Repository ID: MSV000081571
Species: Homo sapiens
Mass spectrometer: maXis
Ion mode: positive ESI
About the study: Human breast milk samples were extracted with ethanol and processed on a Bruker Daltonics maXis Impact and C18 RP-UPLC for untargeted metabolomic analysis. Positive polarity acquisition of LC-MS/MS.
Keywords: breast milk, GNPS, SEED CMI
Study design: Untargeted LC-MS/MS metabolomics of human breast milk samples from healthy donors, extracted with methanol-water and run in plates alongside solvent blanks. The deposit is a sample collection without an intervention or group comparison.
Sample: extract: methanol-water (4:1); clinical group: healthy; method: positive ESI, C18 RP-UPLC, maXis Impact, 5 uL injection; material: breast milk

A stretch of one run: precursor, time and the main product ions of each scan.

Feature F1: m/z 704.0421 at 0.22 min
365.1050,100 / 362.0973,49 / 366.1081,7 / 363.0983,7 / 325.1125,5 / 204.0861,5 / 138.0553,3 / 163.0577,3 / 353.0914,2 / 305.0752,2 / 343.1258,2 / 168.0635,2 / 702.2377,2 / 272.0663,2 / 467.1229,2 / 556.1662,2 / 186.0753,1 / 145.0475,1

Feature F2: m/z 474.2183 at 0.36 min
132.1016,100 / 86.0974,31 / 145.0479,13 / 133.1032,5 / 163.0612,4 / 87.0993,3 / 127.0385,3 / 91.0391,2 / 325.1060,1 / 97.0302,1 / 85.0314,1 / 294.1617,1 / 90.0568,1 / 130.0470,1 / 132.0627,1

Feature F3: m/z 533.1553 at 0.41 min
362.0971,100 / 191.0387,48 / 272.0657,42 / 353.0919,41 / 200.0438,32 / 263.0608,23 / 281.0702,19 / 182.0337,18 / 321.0512,11 / 279.0376,11 / 261.0285,9 / 344.0838,8 / 363.1037,7 / 332.0842,6 / 323.0866,4 / 242.0558,4 / 192.0396,4 / 381.0699,4

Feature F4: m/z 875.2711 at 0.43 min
362.0967,100 / 533.1550,11 / 363.0995,6 / 533.6554,5 / 353.0933,5 / 364.0932,3 / 272.0650,1 / 281.0682,1 / 534.1613,1

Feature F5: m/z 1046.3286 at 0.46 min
362.0963,100 / 533.1552,44 / 365.1055,29 / 325.1139,14 / 533.6532,14 / 363.0990,10 / 343.1247,10 / 163.0587,7 / 534.1510,5 / 364.0935,2 / 360.1513,2 / 145.0494,2 / 326.1198,2 / 534.6600,2 / 344.1271,2 / 366.1055,1 / 353.0788,1

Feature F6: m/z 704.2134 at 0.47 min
365.1052,100 / 362.0965,36 / 163.0602,20 / 145.0495,7 / 325.1133,7 / 366.1092,6 / 353.0919,6 / 272.0651,4 / 363.0992,3 / 281.0688,3 / 127.0381,2 / 343.1228,2 / 263.0590,2 / 344.0863,1 / 164.0633,1

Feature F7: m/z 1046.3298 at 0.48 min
362.0959,100 / 533.1550,44 / 365.1064,23 / 533.6539,16 / 325.1117,13 / 534.1557,12 / 163.0598,11 / 363.0977,9 / 343.1237,6 / 360.1512,4 / 366.1070,2 / 535.1494,2 / 326.1222,2 / 145.0506,2 / 364.1034,2 / 534.6646,1 / 127.0396,1

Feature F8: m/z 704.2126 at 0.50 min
365.1055,100 / 362.0969,33 / 163.0606,20 / 366.1080,7 / 353.0913,7 / 325.1135,6 / 145.0492,6 / 272.0644,3 / 363.0987,3 / 281.0691,3 / 343.1243,2 / 127.0386,2 / 263.0612,2 / 191.0387,1 / 164.0637,1

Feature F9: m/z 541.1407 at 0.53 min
276.9984,100 / 397.0416,27 / 379.0356,25 / 295.0115,25 / 337.0237,22 / 280.0515,18 / 289.0011,14 / 278.0072,14 / 198.9713,13 / 145.0491,12 / 380.0387,12 / 278.9966,11 / 300.9970,11 / 199.0224,11 / 216.9745,10 / 271.0419,10 / 245.0410,9 / 260.9884,9

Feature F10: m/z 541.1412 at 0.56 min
276.9996,100 / 397.0443,28 / 337.0229,25 / 379.0340,25 / 278.0063,22 / 365.1027,19 / 280.0536,18 / 145.0470,13 / 370.0872,12 / 190.0178,12 / 275.0051,11 / 97.0282,11 / 234.9978,10 / 279.0024,10 / 301.0084,10 / 271.0552,9 / 198.9683,9 / 415.0492,9

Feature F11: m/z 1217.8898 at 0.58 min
362.0981,100 / 533.1539,79 / 533.6567,25 / 365.1059,21 / 534.1614,15 / 343.1246,11 / 704.2127,11 / 360.1498,9 / 534.6566,7 / 363.1009,6 / 163.0610,6 / 325.1104,6 / 704.7227,5 / 705.2360,4 / 366.1054,4 / 535.1618,4 / 536.6696,3 / 364.0970,3

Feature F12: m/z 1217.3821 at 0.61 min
362.0970,100 / 533.1545,97 / 533.6578,37 / 534.1635,23 / 365.1066,21 / 343.1283,14 / 704.2132,11 / 325.1122,10 / 363.0984,10 / 163.0591,9 / 360.1489,7 / 366.1204,6 / 705.2213,6 / 534.6564,6 / 707.2432,4 / 164.0623,3 / 194.0456,3 / 705.7194,3

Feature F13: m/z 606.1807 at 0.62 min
362.0957,100 / 264.0695,29 / 353.0921,21 / 365.1051,20 / 191.0411,17 / 272.0617,12 / 435.1212,9 / 432.0857,8 / 213.0175,6 / 437.1242,6 / 281.0639,6 / 302.0719,6 / 405.0776,5 / 263.0536,5 / 436.1434,5 / 363.0952,5 / 161.0332,5 / 200.0448,5

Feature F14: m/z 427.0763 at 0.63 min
279.0409,100 / 261.0316,52 / 219.0195,22 / 207.0159,21 / 189.0057,21 / 321.0489,14 / 201.0058,12 / 179.0241,10 / 213.0107,9 / 170.9976,8 / 235.0175,8 / 200.0409,8 / 255.0365,8 / 203.0246,7 / 281.0664,7 / 182.9958,7 / 191.0328,7 / 98.9757,7

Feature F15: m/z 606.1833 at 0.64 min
362.0957,100 / 264.0690,32 / 353.0880,31 / 435.1293,27 / 269.0110,19 / 363.1019,17 / 263.0594,17 / 191.0406,16 / 85.0294,14 / 265.0698,12 / 272.0615,12 / 281.0759,10 / 365.0958,9 / 364.1108,9 / 200.0602,8 / 365.1364,8 / 200.0411,8 / 173.0266,8

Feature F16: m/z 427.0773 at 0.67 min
279.0404,100 / 261.0282,56 / 170.9941,28 / 237.0311,15 / 219.0187,12 / 189.0047,12 / 185.0132,10 / 194.9935,10 / 177.0071,9 / 203.0227,9 / 201.0159,8 / 160.0001,8 / 182.9987,8 / 297.0490,7 / 321.0442,6 / 158.9953,6 / 195.0151,6 / 190.0063,6

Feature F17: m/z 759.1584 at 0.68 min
483.1019,100 / 279.0374,61 / 321.0495,52 / 435.0583,44 / 603.1466,37 / 419.0439,31 / 261.0283,29 / 393.0689,19 / 417.0460,15 / 437.0560,15 / 604.1450,15 / 322.0537,15 / 484.0953,11 / 418.1250,9 / 418.0479,9 / 397.0873,9 / 724.1974,8 / 366.1107,8

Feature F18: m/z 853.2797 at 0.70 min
511.1623,100 / 512.1669,36 / 365.1070,19 / 204.0836,16 / 513.1642,9 / 362.0997,9 / 397.0390,6 / 321.0621,5 / 169.0620,5 / 371.3200,4 / 447.1351,4 / 435.1224,4 / 682.7605,4 / 567.0843,4 / 413.0849,4 / 322.0131,4 / 367.1525,4 / 415.0546,3

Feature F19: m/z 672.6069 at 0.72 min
362.0945,100 / 353.0898,44 / 272.0648,26 / 363.1009,26 / 191.0394,25 / 281.0660,24 / 263.0611,20 / 182.0299,20 / 622.0323,18 / 323.0918,17 / 261.0341,17 / 200.0400,16 / 251.0534,16 / 333.0649,13 / 365.1080,13 / 354.0911,11 / 363.0527,9 / 279.0459,9

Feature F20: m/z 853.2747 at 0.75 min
511.1615,100 / 512.1642,26 / 365.1091,21 / 204.0924,14 / 138.0527,13 / 513.1824,11 / 205.0917,10 / 366.1353,10 / 168.0749,9 / 503.7700,6 / 688.0342,6 / 292.0432,6 / 509.0688,6 / 262.0344,6 / 407.0181,6 / 517.0227,6 / 129.0543,5 / 325.0113,5

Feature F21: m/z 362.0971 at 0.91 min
191.0401,100 / 127.0395,94 / 261.0283,92 / 145.0490,86 / 170.9936,83 / 279.0370,72 / 200.0421,59 / 257.1353,58 / 165.0083,57 / 182.0311,50 / 177.0083,41 / 121.0029,38 / 211.9207,33 / 216.1283,30 / 97.0270,29 / 219.0269,29 / 116.9858,28 / 307.1870,28

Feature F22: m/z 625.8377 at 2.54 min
623.0312,100 / 622.0262,32 / 624.0349,25 / 541.0081,11 / 456.9936,4 / 393.9704,4 / 478.9816,4 / 475.9876,3 / 540.0083,3 / 413.9724,3 / 416.9854,2 / 395.9689,2 / 411.9722,2 / 559.0121,2 / 478.0003,2 / 519.7868,2 / 269.9387,2 / 415.9846,2

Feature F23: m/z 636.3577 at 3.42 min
420.2287,100 / 110.0713,90 / 448.2298,88 / 363.2083,85 / 183.1498,82 / 294.1804,72 / 420.7298,67 / 588.3483,64 / 205.1188,63 / 393.2116,62 / 209.0924,58 / 322.1767,51 / 252.1108,47 / 468.7540,47 / 181.0994,45 / 208.1094,42 / 627.8544,42 / 211.1463,40

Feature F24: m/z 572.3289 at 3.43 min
183.1491,100 / 365.2035,41 / 110.0715,41 / 211.1443,37 / 282.1842,34 / 252.1115,25 / 413.7271,24 / 478.3032,24 / 519.2664,19 / 365.7072,17 / 308.1825,16 / 379.1703,16 / 448.2292,16 / 205.1213,13 / 405.2222,12 / 184.1528,11 / 334.1914,11 / 207.0877,11

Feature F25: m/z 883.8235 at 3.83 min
572.3286,100 / 280.1650,78 / 211.1432,75 / 729.4028,74 / 183.1476,68 / 230.1132,67 / 862.4753,65 / 169.1350,63 / 199.1800,63 / 282.1796,61 / 227.1757,59 / 753.4086,59 / 589.3091,54 / 205.1178,51 / 804.4373,51 / 197.1277,47 / 730.4056,45 / 448.2287,45

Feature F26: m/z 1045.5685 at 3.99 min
243.1069,100 / 862.4758,99 / 372.1516,93 / 785.4412,79 / 485.2366,74 / 598.3182,65 / 729.4060,64 / 782.9059,54 / 426.2378,53 / 197.1286,50 / 644.8306,50 / 784.9448,49 / 282.1810,48 / 783.4097,48 / 996.0209,47 / 169.1362,47 / 701.3715,42 / 298.1749,40

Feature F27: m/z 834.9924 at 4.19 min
358.1969,100 / 583.3088,27 / 227.1007,19 / 226.1221,16 / 776.4640,14 / 584.3050,13 / 199.1084,12 / 578.3298,12 / 198.1223,10 / 243.1310,10 / 480.3320,9 / 410.2375,9 / 261.1487,8 / 422.2475,8 / 268.1555,7 / 566.3474,7 / 779.4190,7 / 831.4625,7

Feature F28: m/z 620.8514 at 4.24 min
540.0064,100 / 558.0164,30 / 477.9881,29 / 475.9917,20 / 455.9831,18 / 393.9741,17 / 415.9732,11 / 541.0088,10 / 331.9503,10 / 413.9744,8 / 125.9908,7 / 351.9622,6 / 353.9523,6 / 289.9450,6 / 329.9566,6 / 457.9810,5 / 373.9676,4 / 411.9826,4

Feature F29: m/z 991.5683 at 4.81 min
458.2605,100 / 226.1170,79 / 436.2554,31 / 459.2597,31 / 327.1651,31 / 930.5383,22 / 598.3115,18 / 211.1452,17 / 440.2506,14 / 323.1725,13 / 691.4130,13 / 607.3240,12 / 227.1236,12 / 893.5175,12 / 309.1540,12 / 437.2696,10 / 662.4253,10 / 408.2576,10

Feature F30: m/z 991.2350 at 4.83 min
226.1187,100 / 458.2579,80 / 436.2517,46 / 327.1646,24 / 233.1494,23 / 459.2615,20 / 183.1511,17 / 720.4057,16 / 441.2288,13 / 227.1205,13 / 668.3905,13 / 579.3246,12 / 211.1440,11 / 323.1693,11 / 440.2519,11 / 230.1119,10 / 697.3705,10 / 894.5055,10

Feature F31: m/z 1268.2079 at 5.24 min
358.1933,100 / 583.3120,60 / 226.1190,34 / 410.2361,25 / 584.3079,18 / 359.2021,17 / 115.0887,16 / 566.3201,16 / 310.2151,14 / 169.0995,14 / 422.2433,13 / 316.2035,12 / 779.4230,12 / 578.3206,11 / 360.2006,11 / 282.1807,11 / 339.2029,11 / 367.2418,10

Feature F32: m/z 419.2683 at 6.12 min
265.1307,100 / 247.1219,63 / 283.1423,15 / 229.1121,15 / 266.1358,13 / 211.1025,9 / 248.1279,5 / 419.2720,3 / 149.0141,2 / 401.2556,2 / 143.0005,1 / 249.1236,1 / 212.1047,1 / 284.1499,1 / 293.0811,1 / 265.3168,1 / 187.9060,1 / 245.0736,1

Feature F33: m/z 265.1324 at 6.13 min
265.1323,100 / 247.1200,66 / 229.1098,20 / 211.1024,14 / 248.1216,10 / 212.1060,7 / 181.0387,4 / 137.0035,3 / 211.1382,3 / 229.0351,3 / 248.0728,3 / 216.0202,3 / 150.0161,2 / 259.1135,2

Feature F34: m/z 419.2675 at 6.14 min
265.1321,100 / 247.1214,52 / 229.1101,16 / 283.1435,14 / 211.1006,12 / 248.1270,9 / 266.1324,5 / 417.2491,3 / 239.1535,3 / 293.0352,3 / 247.2828,3 / 267.1404,2 / 284.1397,2 / 258.8079,2 / 282.1085,2 / 263.0565,2 / 232.9055,2 / 362.9165,2

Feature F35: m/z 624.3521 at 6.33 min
622.0279,100 / 540.0058,13 / 477.9856,5 / 558.0162,4 / 475.9948,3 / 337.2699,3 / 393.9712,3 / 455.9858,2 / 331.9529,2 / 415.9725,2 / 457.9854,2 / 269.9363,2 / 541.0081,2 / 391.9779,1 / 289.9456,1 / 351.9583,1 / 552.3090,1 / 478.9875,1

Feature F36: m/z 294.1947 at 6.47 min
275.1515,100 / 149.0154,60 / 167.0239,39 / 131.0021,36 / 239.1301,28 / 257.1419,26 / 223.0486,22 / 109.1003,20 / 257.2117,17 / 273.1425,16 / 276.1579,16 / 277.1496,14 / 176.9439,12 / 258.1483,10 / 183.1696,9 / 258.2090,9 / 237.1137,8 / 221.1281,8

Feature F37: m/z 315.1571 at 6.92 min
275.1545,100 / 257.1437,35 / 293.1622,34 / 239.1284,22 / 149.0595,16 / 276.1523,13 / 112.9942,11 / 105.0397,9 / 311.1749,8 / 117.0026,7 / 175.1512,7 / 294.1642,7 / 219.1801,7 / 125.0707,7 / 154.9732,7 / 286.0492,7 / 277.1825,7 / 291.1179,6

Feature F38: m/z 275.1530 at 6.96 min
275.1532,100 / 257.1414,27 / 239.1339,22 / 258.1473,6 / 240.1376,3 / 161.0646,2 / 259.1733,2 / 110.9751,2 / 167.0268,1 / 257.1899,1 / 203.0562,1 / 175.0611,1 / 163.0267,1 / 133.0149,1 / 157.0174,1 / 232.1071,1 / 259.1292,1 / 260.1747,1

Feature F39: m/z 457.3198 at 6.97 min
275.1525,100 / 293.1632,47 / 257.1432,23 / 239.1319,15 / 276.1578,14 / 277.1857,8 / 311.1728,7 / 294.1678,5 / 258.1454,3 / 240.1367,2 / 278.1907,1 / 295.1677,1

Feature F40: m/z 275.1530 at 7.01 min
275.1534,100 / 239.1330,25 / 257.1412,21 / 240.1341,7 / 223.1547,4 / 165.0067,3 / 258.1548,2 / 259.1769,2 / 205.0399,2 / 257.1984,2 / 110.9726,2 / 191.0859,2 / 241.1762,2 / 71.9518,2 / 141.0316,2 / 197.0830,1 / 112.9932,1 / 188.9353,1

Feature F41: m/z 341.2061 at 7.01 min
275.1536,100 / 293.1655,53 / 341.2056,42 / 257.1434,24 / 239.1325,23 / 174.9897,20 / 158.9947,13 / 189.0017,13 / 132.9962,12 / 276.1547,10 / 255.1011,9 / 322.2115,8 / 144.9977,8 / 277.1558,7 / 185.0139,7 / 131.9743,7 / 163.0303,7 / 279.1416,7

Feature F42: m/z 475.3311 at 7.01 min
275.1525,100 / 293.1630,39 / 257.1432,30 / 239.1308,20 / 276.1573,16 / 311.1754,7 / 294.1646,5 / 240.1382,4 / 457.3182,2 / 258.1482,2 / 341.2072,2 / 131.0038,2 / 353.1985,2 / 473.3446,2 / 144.9926,2 / 259.1490,1 / 291.1268,1 / 335.2043,1

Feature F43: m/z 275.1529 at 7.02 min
275.1525,100 / 257.1404,29 / 239.1304,18 / 240.1377,5 / 258.1458,4 / 133.0175,3 / 187.0302,2 / 165.0040,2 / 259.1467,2 / 129.0159,2 / 157.0532,2 / 132.9581,2 / 273.1700,2 / 189.0455,2 / 233.1085,2 / 175.0345,2 / 208.1173,2 / 259.1776,2

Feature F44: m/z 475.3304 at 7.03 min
275.1516,100 / 293.1638,48 / 257.1423,23 / 276.1547,18 / 239.1344,14 / 294.1677,6 / 258.1469,6 / 311.1792,4 / 277.1539,4 / 457.3105,3 / 275.3194,2 / 275.2752,2 / 277.1785,2 / 279.0426,2 / 312.1731,2 / 239.0340,2 / 239.8899,2 / 371.1873,1

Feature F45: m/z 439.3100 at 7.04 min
275.1536,100 / 257.1416,26 / 293.1626,25 / 239.1327,14 / 276.1578,8 / 311.1727,6 / 294.1650,4 / 258.1517,3 / 275.1934,3 / 309.1364,3 / 295.1678,2 / 171.0794,2 / 229.1637,2 / 312.1798,2 / 128.9895,2 / 259.1341,2 / 150.9745,2 / 275.0900,2

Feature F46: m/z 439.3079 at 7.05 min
275.1536,100 / 293.1645,40 / 257.1427,25 / 239.1349,12 / 276.1567,10 / 294.1664,7 / 311.1762,5 / 277.1447,4 / 240.1359,3 / 275.1992,3 / 201.1164,2 / 225.1283,2 / 110.9747,2 / 275.3036,2 / 196.0836,2 / 240.9163,1 / 261.1335,1 / 311.2205,1

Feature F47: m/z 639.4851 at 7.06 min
275.1530,100 / 293.1625,54 / 257.1434,25 / 341.2064,20 / 276.1547,13 / 239.1323,11 / 457.3205,11 / 294.1672,9 / 311.1744,7 / 258.1449,5 / 277.1838,4 / 439.3034,4 / 315.1638,3 / 475.3257,3 / 624.1813,2 / 312.1844,2 / 593.0390,2 / 342.2185,2

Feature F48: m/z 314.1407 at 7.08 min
275.1526,100 / 293.1625,39 / 257.1441,25 / 239.1283,22 / 276.1593,15 / 119.0877,8 / 294.1687,8 / 240.1320,8 / 149.0581,7 / 258.1425,6 / 128.9899,6 / 146.9963,5 / 271.0906,5 / 277.1889,5 / 311.1742,5 / 167.0324,5 / 270.0826,5 / 297.1637,5

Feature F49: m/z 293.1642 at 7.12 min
275.1524,100 / 257.1426,24 / 293.1602,21 / 276.1585,12 / 98.9788,9 / 277.1610,9 / 225.1301,8 / 239.1320,8 / 149.0102,8 / 115.9630,7 / 276.1030,7 / 235.1034,7 / 133.9707,7 / 240.1328,6 / 148.0880,6 / 218.9566,6 / 180.0263,5

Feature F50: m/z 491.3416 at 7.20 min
301.1682,100 / 283.1604,36 / 265.1469,29 / 303.1832,16 / 284.1599,13 / 302.1703,10 / 301.2156,8 / 273.1463,8 / 266.1490,7 / 186.9474,6 / 325.2372,6 / 350.2628,6 / 305.1546,6 / 213.0431,6 / 359.1886,6 / 304.1902,5 / 98.9862,5 / 240.0952,5

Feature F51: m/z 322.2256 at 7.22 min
303.1834,100 / 149.0123,37 / 267.1628,37 / 285.1724,36 / 167.0228,36 / 131.0001,26 / 223.0489,23 / 304.1864,19 / 285.2388,16 / 98.9755,11 / 229.2182,9 / 211.2003,9 / 281.1149,8 / 275.1510,8 / 153.0018,8 / 299.1318,8 / 109.1012,7 / 119.0013,7

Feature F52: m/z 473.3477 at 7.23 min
303.1834,100 / 223.0489,89 / 359.2092,60 / 217.1248,46 / 377.2232,46 / 322.2274,39 / 167.0226,38 / 321.1938,35 / 149.0108,32 / 285.1736,30 / 304.1907,24 / 322.7291,21 / 112.0284,20 / 285.2459,19 / 131.0015,18 / 360.2121,13 / 226.1351,12 / 267.1627,10

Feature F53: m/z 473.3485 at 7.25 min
303.1847,100 / 223.0490,79 / 217.1243,73 / 359.2106,67 / 322.2237,61 / 377.2205,59 / 149.0125,32 / 285.1714,29 / 131.0014,28 / 267.1643,24 / 112.0290,20 / 321.1935,19 / 473.3422,18 / 167.0263,17 / 285.2394,16 / 304.1910,15 / 341.2002,14 / 189.1140,13

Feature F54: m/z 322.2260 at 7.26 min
303.1840,100 / 267.1652,42 / 285.1738,38 / 167.0222,35 / 131.0009,34 / 149.0134,33 / 223.0473,26 / 95.0872,21 / 304.1859,18 / 151.0146,15 / 211.2085,14 / 285.2403,14 / 301.1740,12 / 131.0579,9 / 229.0620,8 / 181.1239,7 / 185.0316,7 / 189.0365,7

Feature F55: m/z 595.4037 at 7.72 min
335.1886,100 / 317.1775,82 / 318.1815,21 / 319.1577,12 / 336.1904,12 / 337.1660,8 / 301.1516,8 / 339.1666,7 / 337.2013,6 / 342.1723,6 / 320.1624,6 / 358.2055,6 / 343.2196,5 / 299.1341,5 / 338.1629,4 / 313.2816,4 / 343.1781,3 / 323.2369,3

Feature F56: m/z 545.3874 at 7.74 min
335.1889,100 / 317.1784,72 / 336.1898,12 / 318.1824,10 / 353.1989,7 / 337.2089,4 / 319.1789,3 / 282.1365,3 / 301.1988,2 / 335.2534,2 / 339.1810,2 / 335.2873,2 / 224.8841,2 / 303.1927,2 / 317.2573,2 / 121.0263,2 / 285.1450,2 / 354.2037,2

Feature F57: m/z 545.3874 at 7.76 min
335.1894,100 / 317.1794,69 / 336.1957,16 / 318.1784,14 / 337.1920,6 / 301.2045,6 / 407.2843,4 / 337.2313,3 / 319.1658,3 / 136.9720,3 / 285.1711,3 / 353.1959,3 / 125.9637,2 / 361.2095,2 / 257.0676,2 / 542.5045,2 / 251.0883,2 / 95.0829,2

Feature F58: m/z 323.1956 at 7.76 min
303.1835,100 / 285.1821,15 / 321.1922,15 / 304.1903,9 / 319.1563,8 / 182.8667,8 / 286.1720,7 / 323.1940,7 / 178.9761,6 / 251.0802,6 / 210.0349,6 / 308.1362,6 / 265.0362,6 / 116.9869,6 / 155.0368,6 / 199.0150,6 / 234.1138,6 / 271.1305,6

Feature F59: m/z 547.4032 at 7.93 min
329.1979,100 / 311.1880,91 / 293.1840,24 / 312.1932,17 / 294.1804,11 / 506.3629,11 / 331.2151,8 / 531.1234,7 / 156.9868,7 / 138.9721,7 / 201.0711,6 / 330.1756,6 / 351.1891,6 / 345.1577,6 / 314.6967,6 / 347.1736,6 / 256.9083,6 / 352.2193,5

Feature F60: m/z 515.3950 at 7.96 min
350.2585,100 / 331.2158,97 / 387.2422,73 / 405.2510,50 / 223.0508,47 / 313.2032,44 / 231.1435,38 / 295.1919,37 / 112.0298,31 / 167.0239,26 / 350.7581,24 / 349.2362,23 / 149.0105,22 / 332.2204,17 / 131.0026,17 / 222.1351,14 / 296.1973,10 / 313.2677,10

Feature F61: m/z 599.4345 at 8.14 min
337.2051,100 / 355.2145,24 / 319.1929,24 / 338.2076,17 / 320.1979,10 / 356.2369,4 / 321.1947,2 / 354.2791,2 / 339.2077,2 / 247.0854,2 / 258.1062,2 / 531.2534,2 / 417.8526,2 / 419.2590,1 / 322.9701,1 / 522.9821,1 / 276.1188,1 / 322.2379,1

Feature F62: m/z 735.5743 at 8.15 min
184.0732,100 / 379.2814,65 / 380.2832,22 / 185.0809,17 / 186.0741,7 / 337.2180,5 / 319.1870,4 / 377.1575,4 / 329.1255,3 / 379.3419,3 / 125.0053,3 / 331.2185,3 / 592.5463,3 / 379.1528,3 / 605.5725,3 / 454.2045,3 / 735.5683,3 / 194.9982,3

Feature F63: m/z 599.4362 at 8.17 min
337.2056,100 / 319.1952,26 / 355.2148,15 / 338.2069,11 / 321.2219,3 / 339.2128,3 / 320.1954,3 / 356.2200,2 / 239.2364,1 / 322.2401,1 / 137.9648,1 / 381.0693,1 / 379.2715,1 / 198.0571,1 / 184.0776,1 / 173.0311,1 / 337.1579,1 / 443.8380,1

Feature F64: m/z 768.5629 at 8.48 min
184.0741,100 / 341.3095,13 / 627.5353,13 / 185.0771,11 / 628.5356,9 / 471.5389,7 / 605.5443,7 / 629.5408,7 / 630.5399,6 / 631.5617,6 / 131.0363,5 / 706.0656,5 / 332.3069,5 / 625.5151,5 / 667.8378,5 / 626.5120,5 / 173.1170,5 / 340.2931,5

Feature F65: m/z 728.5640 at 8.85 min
184.0728,100 / 337.2757,50 / 339.2902,22 / 542.4955,19 / 392.2886,10 / 307.2978,9 / 666.4846,9 / 543.5001,8 / 725.5604,8 / 338.2689,6 / 97.0685,6 / 264.2738,5 / 726.5537,5 / 151.1555,5 / 146.9850,5 / 369.7222,5 / 122.1100,5 / 155.0072,5

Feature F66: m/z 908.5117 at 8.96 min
305.9808,100 / 603.5339,35 / 908.5133,25 / 306.9832,16 / 604.5380,13 / 341.3115,11 / 906.7676,10 / 906.5255,8 / 303.9935,8 / 605.5644,7 / 289.9970,7 / 249.2597,6 / 607.1419,6 / 823.5428,6 / 284.9981,6 / 629.5519,6 / 307.9776,6 / 859.5013,6

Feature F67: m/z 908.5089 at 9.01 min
305.9790,100 / 306.9858,31 / 603.5358,23 / 908.5167,20 / 604.5539,9 / 270.2515,8 / 283.0232,7 / 340.3035,7 / 906.5010,7 / 862.5659,6 / 620.1604,6 / 269.0042,5 / 551.5126,5 / 343.2405,5 / 258.9308,5 / 333.7484,5 / 164.0121,5 / 283.9997,5

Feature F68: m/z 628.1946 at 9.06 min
355.0677,100 / 223.0619,45 / 285.0130,41 / 371.1053,34 / 299.0640,34 / 225.0412,19 / 429.0865,16 / 357.0634,15 / 226.0492,13 / 356.0660,13 / 287.0019,12 / 300.0589,12 / 359.0298,11 / 281.0526,11 / 373.0763,10 / 360.0387,9 / 297.0832,9 / 202.9348,8

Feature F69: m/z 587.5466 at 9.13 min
587.5537,100 / 506.3564,11 / 299.1432,8 / 273.9815,7 / 334.2044,6 / 275.1483,6 / 225.1045,6 / 294.1067,6 / 379.2172,6 / 186.0606,6 / 236.1430,6 / 165.0041,6 / 385.0219,6 / 585.3964,6 / 301.9402,5 / 312.9857,5 / 585.4504,5

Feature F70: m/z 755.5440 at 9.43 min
184.0738,100 / 361.2794,5 / 563.3719,4 / 363.2859,4 / 737.5013,4 / 447.2924,3 / 117.0934,3 / 362.2715,3 / 505.3400,2 / 146.9851,2 / 337.2734,2 / 679.4607,2 / 233.1752,2 / 177.1658,2 / 185.0778,2 / 161.1291,2 / 617.5374,2 / 621.4186,2

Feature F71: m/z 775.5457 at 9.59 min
184.0737,100 / 631.5779,17 / 563.3717,16 / 632.5627,15 / 387.2923,13 / 313.2047,13 / 447.2966,13 / 117.0891,12 / 389.2492,12 / 505.3363,11 / 621.4220,10 / 679.4592,10 / 390.2657,9 / 633.5956,9 / 564.3683,9 / 622.4307,9 / 175.1349,9 / 231.1544,9

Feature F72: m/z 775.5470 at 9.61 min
184.0739,100 / 447.3038,26 / 387.2924,26 / 621.4291,22 / 505.3340,20 / 631.5601,20 / 563.3765,20 / 633.5840,18 / 117.0917,15 / 175.1325,15 / 634.5715,14 / 737.5067,14 / 632.5649,14 / 679.4504,11 / 677.4492,10 / 481.8030,9 / 564.3786,9 / 159.1178,9

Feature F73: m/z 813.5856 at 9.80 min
184.0732,100 / 447.2941,8 / 505.3313,8 / 185.0753,7 / 117.0927,6 / 389.2526,5 / 563.3727,5 / 621.4147,5 / 679.4678,4 / 448.2948,4 / 175.1294,4 / 331.2106,4 / 233.1749,3 / 796.5468,3 / 157.1214,3 / 629.5305,3 / 737.5071,3 / 677.4349,2

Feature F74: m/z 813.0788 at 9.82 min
184.0740,100 / 505.3345,14 / 621.4169,11 / 679.4538,10 / 389.2529,9 / 233.1786,7 / 737.5031,7 / 175.1346,7 / 115.0793,6 / 185.0778,6 / 207.9998,6 / 506.3394,5 / 563.3795,5 / 447.2999,5 / 117.0909,5 / 331.2077,5 / 622.4443,4 / 738.5093,4
